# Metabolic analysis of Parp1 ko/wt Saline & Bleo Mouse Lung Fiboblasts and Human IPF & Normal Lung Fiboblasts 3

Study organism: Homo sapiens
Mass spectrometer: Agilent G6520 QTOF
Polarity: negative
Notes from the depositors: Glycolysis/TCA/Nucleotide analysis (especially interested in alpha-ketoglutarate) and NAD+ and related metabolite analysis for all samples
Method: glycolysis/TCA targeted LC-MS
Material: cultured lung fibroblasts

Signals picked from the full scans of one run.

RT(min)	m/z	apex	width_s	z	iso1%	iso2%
4.56	239.199	6.2e2	15	-	-	-
4.58	968.992	8.5e2	36	-	-	-
4.58	116.071	6.7e2	20	-	-	-
4.58	387.013	6.4e2	18	-	-	-
4.58	768.528	6.3e2	65	-	-	-
4.58	1006.981	6.1e2	32	-	-	-
4.58	1040.315	5.5e2	6	-	-	-
4.59	882.028	5.3e2	11	-	-	-
4.59	275.049	5.3e2	7	-	-	-
4.59	469.944	5.1e2	25	-	-	-
4.59	868.003	4.9e2	18	-	-	-
4.61	603.958	7.9e2	86	-	-	-
4.61	935.967	5.1e2	23	-	-	-
4.63	311.168	1.0e3	80	-	-	-
4.63	999.028	6.5e2	9	-	-	-
4.63	209.068	5.8e2	15	-	-	-
4.63	152.936	5.5e2	10	-	-	-
4.63	135.892	5.0e2	11	-	-	-
4.64	301.214	8.8e2	14	-	-	-
4.64	257.237	5.5e2	10	-	-	-
4.66	225.183	1.1e3	12	-	-	-
4.66	836.531	5.1e2	21	-	-	-
4.68	213.185	1.1e3	21	-	-	-
4.68	510.291	1.1e3	17	-	-	-
4.68	248.044	8.6e2	31	-	-	-
4.69	187.097	5.9e2	47	-	-	-
4.71	129.092	1.0e3	83	-	-	-
4.71	481.962	7.0e2	15	-	-	-
4.71	969.001	6.7e2	34	-	-	-
4.71	529.255	6.2e2	6	-	-	-
4.71	746.514	5.6e2	4	-	-	-
4.73	1008.014	8.0e2	11	-	-	-
4.73	271.083	7.1e2	18	-	-	-
4.73	1036.069	5.3e2	25	-	-	-
4.74	277.048	6.0e2	11	-	-	-
4.76	305.250	9.3e2	12	-	-	-
4.76	115.039	6.0e2	17	-	-	-
4.76	293.180	5.7e2	16	-	-	-
4.79	1031.013	9.8e2	75	-	-	-
4.79	211.067	5.3e2	19	-	-	-
4.79	197.808	5.2e2	13	-	-	-
4.79	337.235	5.0e2	25	-	-	-
4.81	298.999	1.1e3	16	-	-	-
4.81	242.176	7.8e2	16	-	-	-
4.81	318.216	6.0e2	19	-	-	-
4.83	353.190	9.3e2	11	-	-	-
4.83	792.568	7.2e2	18	-	-	-
4.83	305.243	6.6e2	9	-	-	-
4.83	387.017	6.5e2	26	-	-	-
4.83	746.513	4.9e2	10	-	-	-
4.84	263.052	1.1e3	20	-	-	-
4.84	208.933	7.5e2	30	-	-	-
4.84	166.029	5.9e2	8	-	-	-
4.84	757.977	5.5e2	68	-	-	-
4.84	968.990	5.2e2	8	-	-	-
4.84	1006.982	4.9e2	57	-	-	-
4.86	257.237	5.1e2	16	-	-	-
4.88	249.977	5.4e2	7	-	-	-
4.89	258.919	5.3e2	11	-	-	-
4.91	299.201	9.0e2	12	-	-	-
4.91	481.256	8.5e2	15	-	-	-
4.93	305.017	1.0e3	10	-	-	-
4.93	417.070	6.6e2	29	-	-	-
4.93	725.527	6.4e2	36	-	-	-
4.93	275.055	6.0e2	18	-	-	-
4.93	727.546	5.2e2	31	-	-	-
4.94	223.025	6.4e2	8	-	-	-
4.96	785.977	9.5e2	8	-	-	-
4.96	299.002	9.5e2	14	-	-	-
4.96	305.247	8.1e2	9	-	-	-
4.96	347.010	8.1e2	18	-	-	-
4.96	232.925	6.7e2	15	-	-	-
4.96	177.038	6.6e2	18	-	-	-
4.96	201.033	6.3e2	17	-	-	-
4.96	469.942	6.0e2	19	-	-	-
4.96	242.174	5.9e2	5	-	-	-
4.98	248.042	1.1e3	48	-	-	-
4.98	235.178	9.6e2	31	-	-	-
4.98	603.954	8.5e2	8	-	-	-
4.98	331.204	8.3e2	16	-	-	-
4.98	156.990	7.6e2	8	-	-	-
4.99	269.247	8.9e2	10	-	-	-
4.99	792.563	7.6e2	30	-	-	-
4.99	297.241	6.3e2	11	-	-	-
4.99	265.149	5.7e2	26	-	-	-
4.99	724.495	5.3e2	53	-	-	-
5.01	208.070	1.1e3	27	-	-	-
5.01	380.994	5.6e2	17	-	-	-
5.03	297.245	6.1e2	18	-	-	-
5.03	201.030	5.2e2	6	-	-	-
5.04	244.136	9.1e2	15	-	-	-
5.04	135.893	5.1e2	22	-	-	-
5.06	263.051	1.2e3	13	-	-	-
5.06	174.989	7.7e2	21	-	-	-
5.06	192.957	7.3e2	28	-	-	-
5.08	209.069	5.8e2	19	-	-	-
5.09	112.985	9.7e2	14	-	-	-
5.09	351.223	5.3e2	8	-	-	-
5.11	271.083	7.6e2	9	-	-	-
5.13	116.973	1.2e3	11	-	-	-
